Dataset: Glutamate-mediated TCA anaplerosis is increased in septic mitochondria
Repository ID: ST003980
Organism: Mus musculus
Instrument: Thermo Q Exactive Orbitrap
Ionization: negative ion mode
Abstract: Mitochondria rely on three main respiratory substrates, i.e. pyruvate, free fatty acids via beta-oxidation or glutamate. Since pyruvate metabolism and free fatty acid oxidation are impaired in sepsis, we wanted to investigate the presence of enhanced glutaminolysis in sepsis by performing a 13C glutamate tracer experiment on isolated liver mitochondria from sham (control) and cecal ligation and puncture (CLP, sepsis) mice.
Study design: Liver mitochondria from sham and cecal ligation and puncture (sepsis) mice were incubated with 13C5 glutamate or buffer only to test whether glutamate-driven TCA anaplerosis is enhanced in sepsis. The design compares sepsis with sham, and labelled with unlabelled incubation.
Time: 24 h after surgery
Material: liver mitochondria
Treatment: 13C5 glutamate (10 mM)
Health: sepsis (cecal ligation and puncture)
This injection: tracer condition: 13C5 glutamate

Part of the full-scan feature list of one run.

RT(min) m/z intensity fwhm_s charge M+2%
12.51 141.017 1.9e7 5 - -
12.56 141.017 1.8e7 5 - -
12.58 87.045 2.9e7 2 1 -
12.62 87.045 3.3e7 6 1 -
12.63 103.040 8.3e6 5 - -
12.69 87.045 2.8e7 4 - -
12.70 103.040 9.6e6 4 - -
12.75 141.017 2.1e7 14 - -
12.75 103.040 9.0e6 2 - -
12.77 103.040 8.4e6 2 - -
12.80 87.045 1.9e7 4 - -
12.80 103.040 9.4e6 5 - -
12.83 87.045 2.0e7 2 - -
12.88 141.017 1.8e7 4 - -
12.90 87.045 2.8e7 5 - -
12.90 141.017 1.9e7 7 - -
12.93 87.045 3.5e7 5 - -
12.99 103.040 8.7e6 4 - -
13.01 103.040 8.5e6 8 - -
13.06 87.045 4.1e7 10 1 -
13.11 87.045 3.9e7 2 - -
13.15 245.115 5.8e6 9 1 1
13.16 259.131 2.3e7 10 1 1
13.16 281.113 5.9e6 10 1 1
13.18 87.045 4.5e7 12 1 -
13.18 103.040 8.2e6 8 - -
13.23 103.040 9.0e6 4 - -
13.27 141.017 1.7e7 2 - -
13.34 87.045 4.3e7 2 1 -
13.35 141.017 1.8e7 7 - -
13.35 103.040 7.6e6 15 - -
13.36 87.045 4.4e7 5 1 -
13.37 212.076 5.7e6 36 - -
13.39 87.045 3.7e7 2 - -
13.41 87.045 3.4e7 2 - -
13.43 87.045 3.8e7 5 - -
13.47 212.076 5.4e6 5 - -
13.49 121.033 1.1e7 5 - -
13.50 285.123 6.7e6 9 - -
13.51 212.076 5.8e6 10 - -
13.54 87.045 3.1e7 2 - -
13.58 87.045 3.1e7 7 - -
13.69 87.045 2.7e7 9 1 -
13.70 212.076 5.8e6 5 - -
13.71 379.137 5.0e8 14 1 3
13.75 87.045 2.2e7 2 - -
13.77 401.119 3.5e7 23 - -
13.77 87.045 2.1e7 3 1 -
13.78 212.076 5.9e6 3 - -
13.79 189.065 6.6e6 12 2 -
13.80 402.122 5.4e6 24 1 -
13.82 141.017 7.4e6 2 - -
13.82 212.076 6.5e6 3 - -
13.86 141.017 1.1e7 3 - -
13.87 103.040 5.6e6 2 - -
13.90 87.045 1.8e7 5 - -
13.90 103.040 6.4e6 7 - -
13.94 87.045 1.5e7 4 - -
13.99 417.084 9.6e6 10 1 2
14.02 141.017 1.5e7 3 - -
14.02 103.040 7.1e6 6 - -
14.03 190.055 7.5e6 10 1 5
14.03 212.076 5.8e6 6 - -
14.04 87.045 1.3e7 2 - -
14.06 212.076 6.1e6 5 - -
14.07 87.045 1.4e7 5 - -
14.10 103.040 6.2e6 3 - -
14.15 87.045 1.2e7 7 - -
14.19 141.017 1.7e7 3 - -
14.22 87.045 1.1e7 3 - -
14.22 133.015 7.2e6 7 1 1
14.24 87.045 9.5e6 3 - -
14.27 141.017 1.9e7 8 - -
14.30 87.045 9.2e6 2 - -
14.39 103.040 6.0e6 7 - -
14.40 141.017 1.9e7 7 - -
14.40 87.045 1.0e7 3 - -
14.43 87.045 9.3e6 6 - -
14.51 96.960 5.8e6 3 - -
14.52 87.045 8.8e6 9 - -
14.54 103.040 5.9e6 5 - -
14.59 188.057 8.8e6 9 1 1
14.60 293.151 9.9e6 10 1 1
14.60 96.960 7.9e6 7 - -
14.61 103.040 6.1e6 15 - -
14.63 87.045 8.0e6 7 - -
14.65 212.076 6.0e6 7 - -
14.69 212.076 5.5e6 2 - -
14.76 96.960 1.1e7 10 - -
14.81 293.115 6.0e6 10 1 1
14.94 96.960 1.4e7 5 - -
14.97 87.045 6.9e6 10 - -
15.00 141.017 1.6e7 10 - -
15.07 87.045 6.8e6 7 - -
15.07 103.040 5.9e6 20 - -
15.10 96.960 1.7e7 12 - -
15.16 141.017 1.5e7 4 - -
15.22 96.960 1.9e7 9 - -
15.23 87.045 6.5e6 17 - -
15.25 141.017 1.4e7 2 - -
